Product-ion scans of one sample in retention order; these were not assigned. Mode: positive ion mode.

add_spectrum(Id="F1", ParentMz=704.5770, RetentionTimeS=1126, msms=[(563.5071, 1.000), (564.4929, 0.277), (565.5151, 0.149), (239.2401, 0.111), (107.0898, 0.101), (97.1047, 0.089), (563.4260, 0.079), (137.1246, 0.074), (294.2925, 0.067), (121.1014, 0.065), (120.0771, 0.061), (348.1372, 0.059), (95.0860, 0.055), (240.2423, 0.055), (672.1083, 0.054), (294.2711, 0.053), (233.2336, 0.052), (109.1133, 0.052), (481.2180, 0.050), (251.2640, 0.049), (212.1436, 0.048), (312.1917, 0.046), (138.1351, 0.046), (189.1025, 0.046), (399.1876, 0.046), (585.1583, 0.045), (295.1489, 0.045), (177.0941, 0.044), (272.0559, 0.043), (438.1797, 0.043), (209.1303, 0.042), (392.0268, 0.042), (219.8718, 0.042), (111.1171, 0.041), (542.3936, 0.041), (216.1362, 0.040)])

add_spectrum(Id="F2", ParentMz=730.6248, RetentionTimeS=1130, msms=[(589.5473, 1.000), (589.4938, 0.643), (590.5059, 0.420), (590.4485, 0.178), (590.5974, 0.130), (321.2959, 0.114), (325.2807, 0.112), (294.2627, 0.110), (265.2449, 0.109), (591.5308, 0.100), (416.1618, 0.090), (589.6366, 0.087), (212.1645, 0.086), (487.0656, 0.086), (551.1930, 0.084), (153.1079, 0.083), (137.1333, 0.081), (191.1390, 0.081), (353.2368, 0.081), (121.1212, 0.079), (195.1262, 0.079), (339.3274, 0.078), (589.6883, 0.078), (323.0076, 0.078), (144.0788, 0.076), (125.1213, 0.076), (209.1527, 0.076), (339.2973, 0.074), (190.0657, 0.073), (369.0251, 0.072), (407.2059, 0.072), (728.3403, 0.072), (234.2112, 0.071), (449.1784, 0.071), (120.1083, 0.069), (164.0089, 0.066)])

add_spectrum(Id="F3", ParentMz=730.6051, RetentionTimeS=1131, msms=[(589.5286, 1.000), (590.5297, 0.436), (265.2591, 0.136), (591.5609, 0.122), (294.2779, 0.104), (294.3369, 0.092), (97.1021, 0.079), (415.2207, 0.078), (244.1422, 0.077), (592.2836, 0.076), (325.2733, 0.075), (177.1623, 0.073), (149.1325, 0.069), (339.2899, 0.065), (95.0878, 0.063), (308.2883, 0.062), (123.0813, 0.057), (299.1065, 0.057), (331.0712, 0.055), (591.4807, 0.055), (376.0482, 0.054), (155.0878, 0.050), (592.5349, 0.049), (368.4281, 0.048), (140.0728, 0.047), (683.4663, 0.047), (337.1355, 0.047), (270.2149, 0.045), (135.0813, 0.045), (403.0397, 0.045), (545.2552, 0.044), (223.0943, 0.043), (316.1255, 0.043), (317.1483, 0.043), (340.1273, 0.043), (497.1006, 0.042)])

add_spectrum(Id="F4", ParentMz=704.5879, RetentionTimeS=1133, msms=[(563.5110, 1.000), (564.5079, 0.607), (565.5120, 0.138), (294.2872, 0.123), (326.2729, 0.085), (137.1346, 0.082), (149.1464, 0.065), (155.0743, 0.064), (111.1096, 0.058), (325.2545, 0.057), (121.1000, 0.051), (239.2412, 0.051), (325.2813, 0.051), (282.2970, 0.050), (238.7967, 0.049), (403.8862, 0.047), (684.5332, 0.046), (153.1391, 0.040), (359.1823, 0.040), (240.2319, 0.039), (313.2878, 0.039), (335.2135, 0.039), (97.0708, 0.038), (448.3031, 0.037), (221.2305, 0.036), (519.3303, 0.036), (428.1222, 0.036), (139.0792, 0.035), (151.1513, 0.035), (221.1161, 0.035), (109.0954, 0.034), (286.0849, 0.033), (145.0782, 0.032), (239.2845, 0.032), (234.2352, 0.032), (233.2447, 0.031)])

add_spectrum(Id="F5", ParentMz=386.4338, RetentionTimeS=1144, msms=[(368.3969, 1.000), (338.3853, 0.425), (369.3858, 0.229), (324.3739, 0.138), (350.3853, 0.138), (325.3729, 0.088), (339.3795, 0.086), (111.0406, 0.058), (351.3846, 0.052), (283.0421, 0.052), (310.3404, 0.051), (368.3246, 0.051), (266.0641, 0.050), (238.0626, 0.047), (365.2292, 0.044), (386.4373, 0.044), (177.1145, 0.043), (125.0649, 0.042), (229.0588, 0.042), (109.0946, 0.042), (145.0005, 0.042), (209.0497, 0.042), (225.0450, 0.040), (384.2421, 0.040), (151.1122, 0.038), (163.0730, 0.038), (198.0770, 0.038), (264.2164, 0.038), (332.2851, 0.038), (95.0872, 0.037), (137.0968, 0.036), (224.0632, 0.036), (226.9972, 0.036), (254.9720, 0.036), (366.3300, 0.035), (384.4034, 0.034)])

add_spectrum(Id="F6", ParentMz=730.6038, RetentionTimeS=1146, msms=[(589.5258, 1.000), (590.5257, 0.378), (591.4984, 0.128), (164.0143, 0.077), (107.0857, 0.066), (294.2742, 0.059), (265.2589, 0.056), (251.2367, 0.048), (564.5146, 0.042), (123.1168, 0.040), (149.1321, 0.039), (97.1015, 0.036), (151.1482, 0.036), (727.4574, 0.035), (339.3070, 0.034), (135.1193, 0.033), (277.1428, 0.032), (586.5154, 0.032), (340.3086, 0.031), (727.5362, 0.031), (121.1006, 0.030), (109.1038, 0.029), (164.1483, 0.027), (325.2891, 0.027), (266.2589, 0.026), (137.1379, 0.025), (590.4211, 0.025), (386.3997, 0.024), (727.4197, 0.024), (282.1018, 0.023), (320.1212, 0.023), (136.1227, 0.022), (282.2093, 0.022), (209.1961, 0.022), (726.4759, 0.022), (191.1834, 0.021)])

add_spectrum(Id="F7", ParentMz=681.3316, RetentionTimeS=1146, msms=[(591.2852, 1.000), (635.2819, 0.611), (636.2894, 0.412), (591.3699, 0.295), (206.1267, 0.260), (593.2969, 0.235), (287.1627, 0.233), (592.2629, 0.217), (111.1361, 0.212), (385.1519, 0.208), (369.1765, 0.204), (679.2238, 0.204), (679.2987, 0.204), (112.0921, 0.203), (288.1550, 0.203), (237.1218, 0.195), (529.0884, 0.192), (678.3265, 0.188), (336.2388, 0.186), (339.1454, 0.184), (581.2307, 0.184), (271.0913, 0.181), (461.2946, 0.177), (123.0364, 0.175), (225.0686, 0.175), (451.2341, 0.175), (370.2047, 0.174), (625.2722, 0.166), (369.2360, 0.165), (642.2516, 0.163), (257.1478, 0.159), (280.2003, 0.156), (369.2964, 0.156), (236.1216, 0.154), (591.1996, 0.152), (144.0404, 0.150)])

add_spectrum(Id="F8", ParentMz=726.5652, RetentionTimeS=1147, msms=[(589.5297, 1.000), (563.5106, 0.287), (585.4805, 0.256), (164.0064, 0.218), (120.9645, 0.168), (121.1009, 0.157), (564.5188, 0.142), (683.4612, 0.097), (589.6345, 0.081), (308.2824, 0.077), (347.7258, 0.077), (247.2685, 0.076), (142.0486, 0.071), (294.2797, 0.068), (107.0788, 0.068), (135.1144, 0.068), (233.2302, 0.067), (379.1436, 0.066), (428.2296, 0.064), (145.1338, 0.064), (291.2203, 0.063), (109.1012, 0.061), (251.2150, 0.061), (684.4657, 0.061), (95.0877, 0.061), (201.0827, 0.061), (723.3094, 0.061), (215.1700, 0.060), (469.2414, 0.060), (135.1403, 0.059), (341.1586, 0.058), (668.4776, 0.058), (191.1989, 0.057), (423.2440, 0.056), (125.0182, 0.055), (181.9960, 0.055)])

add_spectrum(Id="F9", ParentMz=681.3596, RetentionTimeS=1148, msms=[(591.3008, 1.000), (635.2338, 0.412), (591.2136, 0.287), (678.3524, 0.271), (636.2430, 0.231), (592.3430, 0.201), (395.2650, 0.181), (279.9587, 0.180), (173.1081, 0.175), (117.1008, 0.172), (533.2051, 0.168), (563.9943, 0.167), (158.1159, 0.162), (237.1242, 0.162), (125.0745, 0.153), (611.3021, 0.153), (220.1471, 0.152), (366.2184, 0.152), (455.0596, 0.150), (325.9423, 0.148), (281.1714, 0.147), (238.1025, 0.145), (290.9854, 0.145), (567.4490, 0.145), (120.9727, 0.144), (349.1780, 0.144), (539.2308, 0.142), (129.0896, 0.140), (635.3241, 0.140), (165.0688, 0.139), (286.1638, 0.137), (326.9807, 0.137), (391.0358, 0.137), (327.0906, 0.135), (371.1286, 0.134), (504.2147, 0.134)])

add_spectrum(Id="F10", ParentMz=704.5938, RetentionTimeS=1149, msms=[(563.5160, 1.000), (564.5202, 0.390), (565.5168, 0.106), (294.2734, 0.070), (313.2803, 0.056), (149.1363, 0.051), (239.2422, 0.045), (325.2758, 0.039), (95.0853, 0.039), (135.1234, 0.035), (282.2785, 0.031), (109.1057, 0.030), (97.1021, 0.030), (251.2363, 0.029), (121.1086, 0.029), (151.1515, 0.027), (240.2499, 0.026), (123.1307, 0.022), (233.2341, 0.022), (137.1448, 0.021), (155.1529, 0.020)])

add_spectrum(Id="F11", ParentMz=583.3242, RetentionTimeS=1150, msms=[(581.2577, 1.000), (210.0305, 0.969), (303.7182, 0.869), (243.1734, 0.854), (487.3452, 0.838), (371.2140, 0.808), (557.9823, 0.762), (231.1240, 0.738), (182.0817, 0.723), (581.3479, 0.723), (115.0796, 0.708), (247.1262, 0.708), (335.1569, 0.700), (225.9196, 0.685), (268.1117, 0.685), (581.3987, 0.662), (237.1200, 0.631), (537.2767, 0.631), (97.0621, 0.623), (329.9725, 0.623), (337.2299, 0.623), (338.2095, 0.623), (418.2953, 0.623), (253.0948, 0.616), (267.1477, 0.616), (470.3084, 0.616), (304.9867, 0.592), (313.1632, 0.592), (473.2565, 0.592), (127.0875, 0.585), (362.8369, 0.585), (135.1332, 0.577), (253.2384, 0.561), (559.0222, 0.561), (303.0252, 0.554), (131.0123, 0.539)])

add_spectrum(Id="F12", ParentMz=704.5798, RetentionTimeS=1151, msms=[(563.5231, 1.000), (564.5275, 0.493), (294.2693, 0.119), (565.4880, 0.102), (239.2382, 0.090), (313.2844, 0.089), (565.5352, 0.076), (325.2534, 0.075), (233.2296, 0.072), (135.1212, 0.071), (109.1071, 0.063), (137.1330, 0.058), (282.2703, 0.056), (149.1430, 0.054), (95.0853, 0.054), (239.2672, 0.050), (564.6382, 0.048), (149.1327, 0.046), (97.1052, 0.039), (564.3881, 0.038), (123.1143, 0.038), (125.1344, 0.038), (121.1043, 0.037), (121.0933, 0.036), (151.1496, 0.034), (251.2490, 0.034), (107.0868, 0.033), (314.2798, 0.033), (165.1627, 0.032), (221.2222, 0.026), (565.6328, 0.024), (173.0951, 0.024), (295.2882, 0.022), (175.0824, 0.022), (564.3589, 0.021), (163.1390, 0.021)])

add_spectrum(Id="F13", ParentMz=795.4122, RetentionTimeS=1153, msms=[(705.3803, 1.000), (793.5662, 0.559), (793.3257, 0.522), (705.2464, 0.511), (181.0915, 0.489), (706.3660, 0.456), (585.0386, 0.452), (705.3369, 0.448), (195.0503, 0.433), (763.1896, 0.433), (145.0306, 0.426), (564.5058, 0.422), (410.1687, 0.411), (125.0688, 0.400), (333.1677, 0.381), (707.3422, 0.374), (662.4702, 0.356), (191.0826, 0.348), (233.1072, 0.348), (519.9468, 0.348), (750.3770, 0.348), (611.2360, 0.344), (393.1589, 0.333), (95.0957, 0.322), (403.1730, 0.318), (235.0562, 0.315), (370.2887, 0.311), (491.1276, 0.311), (706.3092, 0.300), (386.9641, 0.296), (288.1563, 0.293), (478.3055, 0.293), (715.0858, 0.293), (277.1341, 0.285), (304.0141, 0.285), (439.1547, 0.285)])

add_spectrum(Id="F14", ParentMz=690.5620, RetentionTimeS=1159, msms=[(549.4948, 1.000), (535.4858, 0.224), (550.4998, 0.224), (299.2558, 0.211), (551.5031, 0.195), (237.2190, 0.178), (239.2405, 0.153), (179.1048, 0.125), (282.2831, 0.122), (535.4579, 0.109), (107.0544, 0.100), (149.1425, 0.085), (115.0821, 0.082), (536.4764, 0.082), (269.1683, 0.077), (433.2967, 0.075), (417.1534, 0.073), (280.2670, 0.072), (550.4373, 0.072), (229.0539, 0.068), (205.1560, 0.064), (319.1705, 0.062), (377.1954, 0.062), (569.9639, 0.062), (219.2221, 0.062), (454.3147, 0.062), (235.1780, 0.061), (371.2417, 0.061), (233.2368, 0.060), (111.1260, 0.060), (297.1559, 0.060), (294.9756, 0.059), (363.0907, 0.059), (415.3720, 0.059), (319.1409, 0.058), (129.0993, 0.058)])

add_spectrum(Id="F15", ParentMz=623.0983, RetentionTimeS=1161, msms=[(540.0242, 1.000), (558.0347, 0.434), (478.0052, 0.411), (476.0140, 0.258), (393.9856, 0.224), (455.9975, 0.187), (331.9686, 0.169), (413.9939, 0.167), (415.9772, 0.166), (351.9782, 0.153), (539.9199, 0.135), (541.0208, 0.114), (125.9965, 0.099), (311.9659, 0.093), (457.9993, 0.089), (291.9509, 0.088), (289.9503, 0.080), (479.0045, 0.077), (329.9841, 0.076), (391.9828, 0.075), (352.9605, 0.066), (416.9805, 0.062), (309.9700, 0.061), (289.9861, 0.059), (274.9389, 0.057), (269.9498, 0.056), (267.9451, 0.055), (395.9979, 0.053), (478.9738, 0.053), (290.9327, 0.049), (373.9724, 0.048), (559.0285, 0.046), (248.9240, 0.045), (333.9731, 0.043), (247.9433, 0.043), (494.0378, 0.042)])

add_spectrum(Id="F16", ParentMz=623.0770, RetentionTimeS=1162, msms=[(540.0151, 1.000), (478.0034, 0.400), (558.0261, 0.342), (393.9824, 0.266), (455.9994, 0.226), (476.0098, 0.211), (475.9817, 0.194), (413.9945, 0.180), (541.0209, 0.176), (415.9788, 0.174), (351.9695, 0.158), (331.9630, 0.097), (289.9448, 0.093), (413.9552, 0.087), (311.9517, 0.084), (352.9541, 0.076), (349.9853, 0.071), (269.9493, 0.070), (457.9850, 0.066), (287.9511, 0.066), (373.9835, 0.066), (125.9961, 0.061), (290.9258, 0.061), (267.9446, 0.057), (329.9723, 0.053), (248.9249, 0.053), (291.9516, 0.050), (353.9745, 0.046), (395.9822, 0.044), (559.0303, 0.042), (411.9746, 0.041), (274.9429, 0.038), (391.9994, 0.038), (414.9697, 0.037), (479.0083, 0.036), (245.9306, 0.035)])

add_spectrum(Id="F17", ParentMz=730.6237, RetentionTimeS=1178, msms=[(589.5649, 1.000), (589.5303, 0.938), (590.5425, 0.464), (589.4488, 0.344), (591.5458, 0.222), (121.1074, 0.208), (590.4770, 0.190), (590.4191, 0.145), (586.5089, 0.134), (590.6298, 0.129), (339.2748, 0.096), (265.2445, 0.094), (164.0137, 0.092), (294.1275, 0.091), (727.5888, 0.090), (266.2670, 0.089), (163.1637, 0.089), (294.2965, 0.089), (728.5632, 0.084), (164.1551, 0.082), (135.1343, 0.080), (589.3732, 0.080), (586.5475, 0.078), (153.1669, 0.078), (727.5085, 0.074), (325.2740, 0.073), (684.4634, 0.073), (563.5526, 0.073), (727.4019, 0.071), (586.4421, 0.071), (113.0756, 0.070), (565.5266, 0.070), (564.4943, 0.069), (591.4188, 0.069), (216.1550, 0.066), (728.5337, 0.065)])

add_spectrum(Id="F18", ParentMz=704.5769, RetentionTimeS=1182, msms=[(563.5234, 1.000), (564.5360, 0.354), (565.5482, 0.124), (313.2710, 0.111), (109.1049, 0.111), (565.5059, 0.092), (239.2392, 0.084), (239.2201, 0.067), (325.2771, 0.060), (95.0880, 0.058), (563.6655, 0.058), (294.2869, 0.056), (294.3192, 0.050), (294.2491, 0.049), (121.1062, 0.046), (563.3364, 0.045), (151.1434, 0.042), (565.6020, 0.041), (566.5057, 0.040), (564.6913, 0.040), (325.3211, 0.037), (367.1024, 0.036), (135.1155, 0.036), (233.2618, 0.035), (282.2759, 0.034), (314.2795, 0.030), (252.1015, 0.030), (155.0181, 0.029), (251.2210, 0.029), (113.1385, 0.028), (111.1108, 0.028), (102.0265, 0.027), (325.2343, 0.027), (263.1482, 0.027), (149.1100, 0.026), (97.0996, 0.025)])

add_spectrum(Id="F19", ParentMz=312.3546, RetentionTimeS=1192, msms=[(130.1330, 1.000), (310.3592, 0.886), (153.1390, 0.761), (102.1073, 0.684), (100.0856, 0.620), (121.0874, 0.609), (153.0946, 0.581), (268.2232, 0.549), (266.1602, 0.543), (129.1316, 0.522), (201.1397, 0.522), (199.0611, 0.511), (116.1165, 0.500), (121.1077, 0.495), (236.1477, 0.495), (268.1779, 0.489), (270.2651, 0.478), (250.1527, 0.462), (132.9847, 0.445), (172.1826, 0.440), (102.0919, 0.435), (116.0840, 0.435), (295.2033, 0.429), (209.0957, 0.413), (295.3361, 0.413), (239.1020, 0.407), (137.0513, 0.386), (148.1042, 0.386), (135.0578, 0.375), (200.2004, 0.375), (149.0720, 0.364)])

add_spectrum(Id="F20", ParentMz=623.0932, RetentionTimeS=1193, msms=[(540.0198, 1.000), (477.9964, 0.445), (393.9856, 0.400), (558.0387, 0.365), (476.0030, 0.311), (455.9987, 0.262), (331.9731, 0.220), (414.0014, 0.207), (415.9723, 0.202), (540.1145, 0.171), (269.9410, 0.157), (416.0094, 0.152), (541.0322, 0.146), (457.9934, 0.130), (292.9367, 0.120), (479.0040, 0.117), (557.9419, 0.117), (287.9594, 0.114), (291.9530, 0.106), (540.9843, 0.099), (329.9515, 0.099), (351.9698, 0.095), (373.9822, 0.084), (353.9614, 0.081), (290.9687, 0.076), (204.9786, 0.072), (416.9294, 0.067), (125.9914, 0.066), (332.0153, 0.066), (354.9343, 0.065), (557.8979, 0.063), (311.9682, 0.062), (416.9617, 0.059), (312.0019, 0.058), (289.9358, 0.058), (290.9330, 0.057)])

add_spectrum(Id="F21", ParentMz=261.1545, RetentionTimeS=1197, msms=[(123.0896, 1.000), (95.0893, 0.839), (220.1232, 0.819), (124.0568, 0.772), (135.0875, 0.719), (196.0560, 0.719), (165.1271, 0.711), (183.1020, 0.705), (185.1126, 0.705), (220.1541, 0.705), (96.0827, 0.698), (174.1781, 0.644), (202.0864, 0.611), (154.0886, 0.604), (188.0582, 0.604), (137.0891, 0.591), (163.0947, 0.577), (144.1074, 0.557), (189.0929, 0.523), (181.0398, 0.504), (187.1162, 0.497), (251.1850, 0.490), (157.1053, 0.477)])

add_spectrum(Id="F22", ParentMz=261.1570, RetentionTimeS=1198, msms=[(98.0773, 1.000), (200.0793, 0.976), (233.1589, 0.968), (217.1573, 0.879), (146.0884, 0.831), (140.1060, 0.790), (145.0853, 0.718), (123.0795, 0.645), (160.0950, 0.645), (186.0544, 0.629), (189.0842, 0.605)])

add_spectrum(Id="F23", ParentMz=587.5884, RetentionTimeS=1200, msms=[(181.0461, 1.000), (425.2309, 0.826), (285.0127, 0.779), (226.9492, 0.764), (331.1946, 0.748), (291.1884, 0.740), (227.1145, 0.724), (313.0496, 0.724), (223.0341, 0.701), (307.1986, 0.701), (320.2923, 0.701), (314.0881, 0.693), (157.1315, 0.685), (255.0180, 0.685), (541.2411, 0.685), (128.1456, 0.669), (329.1980, 0.669), (187.1149, 0.661), (172.9805, 0.645), (195.1200, 0.638), (275.0129, 0.630), (246.1890, 0.614), (281.2842, 0.614), (357.0497, 0.614), (584.2986, 0.614), (176.0557, 0.606), (131.0167, 0.598), (230.2497, 0.590), (275.2090, 0.590), (302.2893, 0.590), (339.0721, 0.590), (266.1842, 0.582), (247.0711, 0.575), (307.1400, 0.559), (545.3813, 0.559), (208.0549, 0.551)])

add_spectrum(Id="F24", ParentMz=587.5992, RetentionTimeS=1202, msms=[(558.0110, 1.000), (162.0559, 0.934), (251.0363, 0.876), (311.1491, 0.868), (386.9838, 0.851), (117.1568, 0.843), (185.0005, 0.843), (256.0628, 0.835), (303.0734, 0.810), (413.2272, 0.802), (233.0393, 0.777), (253.0096, 0.777), (172.0268, 0.769), (383.3351, 0.752), (411.2279, 0.752), (176.0710, 0.744), (531.5151, 0.728), (198.8719, 0.719), (527.3575, 0.719), (403.2723, 0.711), (345.1565, 0.694), (369.2253, 0.694), (177.1822, 0.661), (584.3569, 0.661), (195.1164, 0.628), (334.2542, 0.628), (440.0509, 0.620), (135.0007, 0.603), (141.1037, 0.603), (383.3024, 0.603), (433.3436, 0.603), (518.4124, 0.603), (154.9787, 0.595), (158.9605, 0.595), (171.1180, 0.595), (298.9921, 0.595)])

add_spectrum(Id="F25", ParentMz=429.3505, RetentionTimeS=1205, msms=[(427.3257, 1.000), (226.9632, 0.826), (158.9576, 0.666), (176.0739, 0.423), (152.0739, 0.319), (382.2627, 0.316), (365.2202, 0.307), (382.2290, 0.307), (161.0098, 0.299), (295.1060, 0.296), (326.0543, 0.293), (317.2907, 0.287), (98.9233, 0.284), (303.1954, 0.272), (381.3032, 0.264), (244.0703, 0.258), (238.1456, 0.249), (427.0370, 0.246), (235.2045, 0.243), (182.1303, 0.238), (325.2018, 0.238), (201.0462, 0.232), (291.3019, 0.232), (185.1134, 0.229), (427.4015, 0.229), (249.0781, 0.217), (383.2325, 0.217), (152.1066, 0.214), (211.0042, 0.211), (224.0889, 0.211), (231.0779, 0.209), (241.1472, 0.209), (371.1733, 0.209), (234.0214, 0.206), (165.0960, 0.197), (198.9925, 0.194)])

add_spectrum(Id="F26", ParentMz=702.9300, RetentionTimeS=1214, msms=[(226.9579, 1.000), (158.9684, 0.232), (563.5074, 0.169), (362.9320, 0.134), (564.5255, 0.078), (430.9138, 0.054), (564.4753, 0.051), (294.9474, 0.050), (227.9629, 0.050), (363.9572, 0.035), (498.8770, 0.033), (313.2793, 0.029), (565.5329, 0.027), (216.9268, 0.025), (430.9531, 0.023), (228.9610, 0.020), (113.0255, 0.020), (123.1130, 0.020), (282.9814, 0.020)])

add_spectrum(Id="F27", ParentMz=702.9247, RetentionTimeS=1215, msms=[(226.9533, 1.000), (158.9670, 0.219), (362.9366, 0.161), (563.5176, 0.094), (294.9485, 0.060), (430.9178, 0.047), (227.9572, 0.037), (564.5108, 0.036), (565.5193, 0.028), (131.0105, 0.023)])

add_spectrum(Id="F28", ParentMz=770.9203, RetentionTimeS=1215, msms=[(226.9551, 1.000), (362.9360, 0.224), (430.9243, 0.153), (158.9630, 0.113), (227.9570, 0.068), (294.9417, 0.043), (226.9001, 0.039), (228.9574, 0.031), (566.9200, 0.023), (431.9088, 0.020)])

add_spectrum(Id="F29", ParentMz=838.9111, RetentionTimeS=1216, msms=[(226.9565, 1.000), (362.9303, 0.478), (430.9317, 0.347), (158.9627, 0.162), (294.9431, 0.146), (498.9227, 0.100), (566.8942, 0.062), (362.9997, 0.053), (363.9301, 0.048), (200.9612, 0.030), (216.9196, 0.030), (251.0422, 0.029), (431.9221, 0.029), (227.9640, 0.028), (227.9444, 0.026), (294.8966, 0.026), (634.8820, 0.024), (420.9046, 0.024), (500.9501, 0.022), (242.9319, 0.021), (366.9350, 0.020), (378.2455, 0.020), (513.2429, 0.020)])

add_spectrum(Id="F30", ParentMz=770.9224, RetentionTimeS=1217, msms=[(226.9549, 1.000), (362.9343, 0.267), (430.9190, 0.159), (158.9670, 0.139), (294.9437, 0.115), (227.9647, 0.041), (227.9436, 0.032), (498.9052, 0.029), (498.9332, 0.028), (294.9848, 0.027), (566.9017, 0.026), (282.9747, 0.025), (500.9088, 0.024), (363.9294, 0.021), (159.9547, 0.020), (431.9375, 0.020)])

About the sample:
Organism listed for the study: Colostethus panamansis
Mass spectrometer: maXis
Sample: medium: R2A broth; extract: ethyl acetate; setting: ventral skin
Study: 3D molecular cartography of the Panamanian rocket frog Colostethus panamansis (Dendrobatidae)
Tags: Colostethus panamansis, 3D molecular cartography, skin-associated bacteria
